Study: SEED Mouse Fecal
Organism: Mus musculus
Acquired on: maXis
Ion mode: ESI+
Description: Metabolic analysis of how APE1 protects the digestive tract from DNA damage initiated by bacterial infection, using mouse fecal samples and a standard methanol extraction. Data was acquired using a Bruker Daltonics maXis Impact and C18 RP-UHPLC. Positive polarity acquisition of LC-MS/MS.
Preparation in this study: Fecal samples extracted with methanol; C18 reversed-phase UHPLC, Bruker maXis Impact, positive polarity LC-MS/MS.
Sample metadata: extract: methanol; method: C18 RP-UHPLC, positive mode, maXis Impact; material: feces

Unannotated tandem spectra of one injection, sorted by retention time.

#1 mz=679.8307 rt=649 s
(380.2601,0.71), (389.2654,0.55), (409.2811,0.99), (438.3015,1.00), (438.8053,0.47), (447.3065,0.86), (467.3228,0.77), (496.3471,0.70), (505.3522,0.52), (525.3685,0.67)

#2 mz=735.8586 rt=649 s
(117.0962,0.01), (123.0470,0.01), (197.0862,0.01), (255.1297,0.02), (424.2890,0.01), (563.3955,0.01), (686.8227,0.02), (687.1625,0.03), (687.4924,0.02), (735.8580,1.00)

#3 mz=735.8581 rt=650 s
(123.0461,0.01), (409.2792,0.01), (419.2750,0.01), (424.2871,0.01), (438.3026,0.01), (447.3105,0.01), (686.8254,0.02), (687.1592,0.02), (687.4901,0.02), (735.8575,1.00)

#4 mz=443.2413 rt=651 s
(123.0466,1.00), (137.0623,0.31), (179.0752,0.35), (181.0891,0.64), (183.0701,0.30), (197.0881,0.36), (235.1405,0.33), (237.1185,0.45), (251.1370,0.28), (255.1285,0.34)

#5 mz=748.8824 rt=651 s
(175.1398,0.80), (409.2798,0.88), (438.3046,0.75), (446.3003,0.81), (447.3083,1.00), (467.3242,0.73), (475.3233,0.86), (496.3453,0.78), (504.3467,0.69), (745.5288,0.73)

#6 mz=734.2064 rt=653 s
(329.1697,0.56), (395.2621,0.57), (409.2777,0.57), (424.2873,0.64), (438.3073,0.81), (467.3268,0.55), (482.3331,0.57), (621.4380,0.56), (687.1576,1.00), (687.4915,0.55)

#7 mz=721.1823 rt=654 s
(123.0469,0.02), (255.1285,0.02), (329.1685,0.02), (679.4807,0.02), (718.4894,0.04), (718.7438,0.05), (718.9971,0.04), (719.2479,0.03), (719.5037,0.02), (721.1801,1.00)

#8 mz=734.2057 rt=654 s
(123.0466,0.72), (395.2645,0.69), (419.2763,0.61), (424.2869,0.86), (453.3080,0.84), (467.3253,0.64), (482.3293,1.00), (496.3490,0.67), (540.3723,0.72), (709.4958,0.66)

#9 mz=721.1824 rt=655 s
(117.0945,0.02), (123.0462,0.01), (438.3035,0.01), (467.3259,0.02), (518.3597,0.01), (718.4952,0.02), (718.7435,0.02), (718.9985,0.03), (719.2468,0.02), (721.1807,1.00)

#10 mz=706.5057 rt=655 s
(123.0462,0.03), (175.1398,0.02), (197.0862,0.03), (255.1288,0.03), (329.1643,0.03), (380.2625,0.02), (389.2611,0.02), (409.2811,0.03), (496.3447,0.02), (706.5052,1.00)

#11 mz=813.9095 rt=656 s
(117.0960,0.01), (123.0468,0.01), (175.1380,0.01), (409.2815,0.01), (467.3227,0.01), (483.3198,0.01), (570.3864,0.01), (599.4063,0.01), (737.5261,0.01), (813.9083,1.00)

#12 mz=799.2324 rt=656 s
(117.0955,0.01), (123.0466,0.01), (175.1379,0.01), (197.0851,0.01), (409.2816,0.01), (438.3030,0.01), (439.2932,0.01), (461.3064,0.01), (577.3958,0.01), (799.2322,1.00)

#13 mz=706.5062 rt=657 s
(389.2646,0.02), (409.2810,0.03), (438.3036,0.03), (447.3083,0.02), (467.3261,0.02), (496.3461,0.02), (525.3672,0.02), (621.4385,0.02), (679.4836,0.02), (706.5053,1.00)

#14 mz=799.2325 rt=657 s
(117.0962,0.01), (123.0460,0.01), (197.0860,0.01), (432.2885,0.01), (490.3251,0.01), (497.3383,0.01), (548.3670,0.01), (563.3964,0.01), (577.3892,0.01), (799.2331,1.00)

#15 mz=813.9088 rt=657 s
(117.0951,0.01), (123.0457,0.01), (186.1320,0.01), (454.2978,0.01), (467.3258,0.01), (541.3607,0.01), (570.3887,0.01), (795.5723,0.01), (811.4197,0.01), (813.9086,1.00)

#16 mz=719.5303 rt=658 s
(123.0458,0.79), (402.2737,1.00), (409.2823,0.72), (431.2943,0.86), (438.3004,0.88), (447.3112,0.76), (460.3159,0.91), (467.3255,0.83), (518.3609,0.80), (679.4807,0.83)

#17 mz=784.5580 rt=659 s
(117.0959,0.01), (123.0460,0.01), (175.1409,0.01), (197.0855,0.01), (439.2957,0.01), (467.3234,0.01), (468.3122,0.01), (497.3376,0.01), (584.4039,0.01), (784.5565,1.00)

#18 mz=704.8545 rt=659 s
(389.2669,0.58), (409.2805,0.91), (438.3033,0.87), (447.3102,0.89), (467.3239,1.00), (496.3472,0.84), (496.8501,0.52), (505.3528,0.64), (621.4398,0.50), (679.4825,0.86)

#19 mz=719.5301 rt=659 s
(117.0948,0.53), (409.2813,0.56), (431.2933,0.58), (447.3077,0.52), (460.3174,0.57), (467.3209,0.56), (495.2832,0.58), (551.3484,1.00), (607.4130,0.89), (663.4771,0.50)

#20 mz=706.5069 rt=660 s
(389.2649,0.02), (409.2809,0.02), (438.3045,0.02), (447.3098,0.02), (467.3242,0.02), (496.3455,0.02), (505.3543,0.02), (525.3682,0.01), (679.4852,0.02), (706.5062,1.00)

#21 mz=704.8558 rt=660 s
(389.2674,0.73), (409.2800,0.95), (438.3040,1.00), (447.3084,0.94), (467.3252,0.85), (496.3472,0.95), (505.3521,0.70), (525.3695,0.70), (621.4412,0.72), (679.4866,0.68)

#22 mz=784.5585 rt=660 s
(117.0956,0.01), (123.0462,0.01), (410.2713,0.01), (439.2925,0.01), (468.3163,0.01), (497.3379,0.01), (526.3610,0.01), (584.4040,0.01), (679.4803,0.01), (784.5579,1.00)

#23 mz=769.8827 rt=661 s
(123.0462,0.01), (409.2783,0.01), (446.2999,0.01), (447.3083,0.01), (475.3260,0.01), (504.3410,0.01), (721.1843,0.02), (766.2764,0.01), (766.5248,0.01), (769.8826,1.00)

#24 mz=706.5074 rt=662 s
(380.2610,0.01), (389.2650,0.02), (409.2828,0.02), (438.3044,0.02), (447.3096,0.02), (467.3276,0.02), (496.3460,0.02), (505.3519,0.01), (679.4835,0.02), (706.5067,1.00)

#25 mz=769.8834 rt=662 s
(117.0955,0.01), (123.0473,0.01), (409.2786,0.01), (446.2999,0.01), (447.3057,0.01), (475.3266,0.01), (591.4074,0.01), (721.1807,0.01), (766.5293,0.01), (769.8826,1.00)

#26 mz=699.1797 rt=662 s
(380.2588,0.64), (389.2639,0.53), (409.2812,0.75), (438.3026,1.00), (438.8060,0.50), (447.3084,0.75), (467.3243,0.91), (496.3489,0.75), (505.3514,0.57), (696.7308,0.54)

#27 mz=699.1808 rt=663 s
(117.0965,0.51), (380.2594,0.67), (389.2655,0.56), (409.2812,1.00), (438.3039,0.90), (447.3076,0.83), (467.3251,0.96), (496.3476,0.89), (505.3553,0.52), (525.3707,0.68)

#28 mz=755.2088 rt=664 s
(123.0463,0.01), (197.0867,0.02), (395.2643,0.01), (438.3026,0.02), (453.3077,0.02), (706.1741,0.03), (706.5081,0.05), (706.8417,0.03), (707.1763,0.02), (755.2073,1.00)

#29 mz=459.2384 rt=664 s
(123.0462,1.00), (137.0624,0.36), (181.0901,0.65), (183.0684,0.44), (195.1064,0.33), (197.0860,0.37), (223.1016,0.29), (255.1305,0.70), (329.1700,0.29), (457.3531,0.35)

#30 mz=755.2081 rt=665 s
(123.0462,0.01), (424.2878,0.02), (438.3036,0.01), (453.3113,0.01), (540.3748,0.01), (679.4872,0.01), (706.1744,0.01), (706.5095,0.03), (706.8431,0.02), (755.2075,1.00)

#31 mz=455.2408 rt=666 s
(123.0469,1.00), (137.0617,0.30), (181.0901,0.38), (183.0710,0.27), (197.0842,0.37), (209.0863,0.53), (223.1023,0.40), (255.1315,0.40), (267.1294,0.28), (455.2375,0.27)

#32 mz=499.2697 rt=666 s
(123.0464,1.00), (137.0621,0.35), (181.0914,0.70), (193.0911,0.33), (195.1070,0.39), (197.0855,0.51), (237.1186,0.45), (253.1139,0.33), (255.1303,0.38), (309.1761,0.31)

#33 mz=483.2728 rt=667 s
(123.0467,1.00), (137.0629,0.37), (181.0910,0.62), (197.0848,0.45), (209.0869,0.44), (223.1014,0.40), (235.1387,0.47), (237.1186,0.61), (295.1624,0.37), (481.2631,0.40)

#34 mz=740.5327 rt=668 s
(117.0954,0.01), (123.0467,0.02), (197.0874,0.02), (209.0871,0.01), (255.1298,0.02), (329.1696,0.01), (409.2795,0.01), (438.3016,0.01), (467.3270,0.02), (740.5308,1.00)

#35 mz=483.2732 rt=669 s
(123.0466,1.00), (137.0632,0.52), (181.0912,0.75), (195.1055,0.39), (209.0852,0.49), (223.1029,0.43), (235.1383,0.49), (237.1193,0.47), (295.1613,0.49), (481.2632,0.37)

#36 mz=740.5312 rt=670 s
(123.0462,0.02), (197.0862,0.01), (431.2924,0.02), (438.3050,0.02), (447.3081,0.01), (460.3165,0.01), (467.3274,0.01), (489.3385,0.01), (737.5294,0.01), (740.5308,1.00)

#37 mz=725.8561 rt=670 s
(123.0460,0.02), (409.2811,0.02), (438.3045,0.02), (467.3269,0.02), (496.3488,0.02), (685.4609,0.06), (722.2501,0.04), (722.5050,0.02), (722.7507,0.03), (725.8549,1.00)

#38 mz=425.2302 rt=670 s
(123.0466,1.00), (181.0912,0.43), (183.0701,0.50), (193.0912,0.53), (195.1073,0.47), (209.0867,0.55), (235.1388,0.44), (237.1188,0.66), (295.1608,0.60), (423.2518,0.41)

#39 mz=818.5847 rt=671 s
(123.0461,0.01), (137.0640,0.01), (197.0867,0.02), (251.1373,0.01), (403.2092,0.01), (409.2791,0.01), (461.3068,0.01), (467.3222,0.01), (795.5751,0.01), (818.5824,1.00)

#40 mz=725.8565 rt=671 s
(380.2607,0.02), (389.2655,0.02), (409.2831,0.02), (438.3045,0.02), (447.3084,0.02), (467.3260,0.02), (496.3462,0.02), (685.4603,0.02), (722.7589,0.02), (725.8561,1.00)

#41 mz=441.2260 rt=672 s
(123.0475,1.00), (137.0621,0.36), (181.0900,0.97), (193.0907,0.52), (197.0847,0.61), (209.0874,0.46), (223.1019,0.36), (237.1194,0.58), (251.1349,0.51), (255.1307,0.46)

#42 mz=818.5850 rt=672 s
(123.0461,0.01), (137.0632,0.01), (157.1286,0.01), (195.1077,0.01), (197.0857,0.01), (409.2804,0.01), (438.3048,0.01), (443.2430,0.01), (461.3071,0.01), (818.5837,1.00)

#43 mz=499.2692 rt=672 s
(123.0473,1.00), (137.0623,0.40), (181.0915,0.60), (183.0704,0.30), (193.0914,0.28), (197.0867,0.46), (235.1415,0.30), (237.1187,0.39), (251.1375,0.36), (255.1298,0.57)

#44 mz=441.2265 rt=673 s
(123.0466,1.00), (137.0625,0.30), (177.0956,0.23), (181.0906,0.42), (183.0704,0.27), (193.0915,0.38), (209.0873,0.42), (237.1176,0.51), (255.1299,0.47), (439.2489,0.28)

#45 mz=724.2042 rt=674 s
(409.2830,0.84), (438.3055,0.87), (447.3085,0.87), (467.3262,1.00), (496.3488,0.90), (679.4828,0.68), (685.4632,0.75), (722.0005,0.72), (722.2507,0.87), (722.5034,0.67)

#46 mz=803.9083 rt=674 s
(117.0948,0.01), (123.0464,0.01), (175.1387,0.01), (197.0862,0.01), (255.1295,0.01), (439.2901,0.01), (468.3198,0.01), (497.3413,0.01), (555.3827,0.01), (803.9078,1.00)

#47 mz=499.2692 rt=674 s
(123.0469,1.00), (137.0617,0.37), (181.0910,0.44), (193.0913,0.53), (195.1060,0.36), (197.0875,0.44), (209.0863,0.34), (237.1174,0.53), (255.1313,0.55), (499.2701,0.32)

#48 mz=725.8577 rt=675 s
(380.2624,0.01), (409.2835,0.02), (438.3050,0.02), (438.8070,0.01), (447.3118,0.01), (467.3277,0.02), (496.3506,0.02), (621.4424,0.01), (679.4882,0.01), (725.8574,1.00)

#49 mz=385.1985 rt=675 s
(121.0679,0.28), (123.0473,0.70), (137.0643,0.24), (179.0759,0.23), (181.0911,0.46), (183.0707,0.64), (195.1053,0.32), (197.0865,0.18), (237.1197,0.25), (255.1295,1.00)

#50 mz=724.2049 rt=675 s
(380.2605,0.65), (389.2660,0.70), (409.2828,0.98), (438.3060,0.87), (447.3116,0.62), (467.3258,1.00), (467.8303,0.63), (496.3503,0.90), (525.3694,0.85), (679.4857,0.81)

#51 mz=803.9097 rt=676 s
(123.0464,0.01), (197.0872,0.01), (255.1310,0.01), (410.2744,0.01), (496.3442,0.01), (497.3423,0.01), (526.3613,0.01), (555.3828,0.01), (795.5771,0.01), (803.9084,1.00)

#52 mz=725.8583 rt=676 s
(380.2621,0.01), (389.2673,0.01), (409.2824,0.02), (438.3046,0.02), (447.3125,0.02), (467.3271,0.02), (496.3492,0.02), (525.3710,0.01), (679.4863,0.01), (725.8574,1.00)

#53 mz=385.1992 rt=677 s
(121.0678,0.35), (123.0467,0.72), (137.0646,0.18), (179.0747,0.17), (179.1111,0.17), (181.0915,0.39), (183.0710,0.63), (197.0871,0.33), (237.1172,0.27), (255.1314,1.00)

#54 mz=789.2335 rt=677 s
(123.0462,0.01), (137.0629,0.01), (197.0852,0.01), (409.2806,0.01), (417.2804,0.01), (447.3105,0.01), (740.1977,0.01), (740.5361,0.02), (740.8694,0.01), (789.2331,1.00)

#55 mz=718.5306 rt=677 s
(380.2623,0.63), (389.2657,0.55), (409.2820,0.82), (438.3059,1.00), (447.3090,0.69), (467.3272,0.96), (467.8278,0.48), (496.3490,0.81), (505.3537,0.51), (525.3694,0.56)

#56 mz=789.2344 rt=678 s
(123.0475,0.01), (237.1207,0.01), (409.2814,0.01), (438.3078,0.01), (446.3009,0.01), (475.3254,0.02), (496.3487,0.01), (504.3474,0.01), (740.5272,0.01), (789.2336,1.00)

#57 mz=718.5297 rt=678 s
(117.0959,0.39), (380.2625,0.51), (389.2667,0.37), (409.2832,0.77), (438.3055,1.00), (438.8069,0.50), (447.3102,0.55), (467.3294,0.77), (496.3486,0.72), (525.3717,0.51)

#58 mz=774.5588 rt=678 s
(123.0468,0.02), (197.0864,0.01), (209.0874,0.02), (409.2798,0.01), (482.3359,0.01), (725.5253,0.04), (725.8585,0.06), (726.1932,0.05), (726.5240,0.02), (774.5579,1.00)

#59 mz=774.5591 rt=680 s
(123.0477,0.02), (181.0914,0.01), (409.2839,0.01), (511.3576,0.01), (540.3798,0.01), (725.5245,0.03), (725.8585,0.04), (726.1934,0.04), (726.5305,0.01), (774.5592,1.00)

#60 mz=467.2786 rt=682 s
(123.0469,1.00), (177.0955,0.26), (193.0910,0.28), (195.1102,0.29), (209.0885,0.34), (221.1247,0.27), (223.1041,0.72), (237.1181,0.43), (295.1630,0.31), (465.2582,0.44)
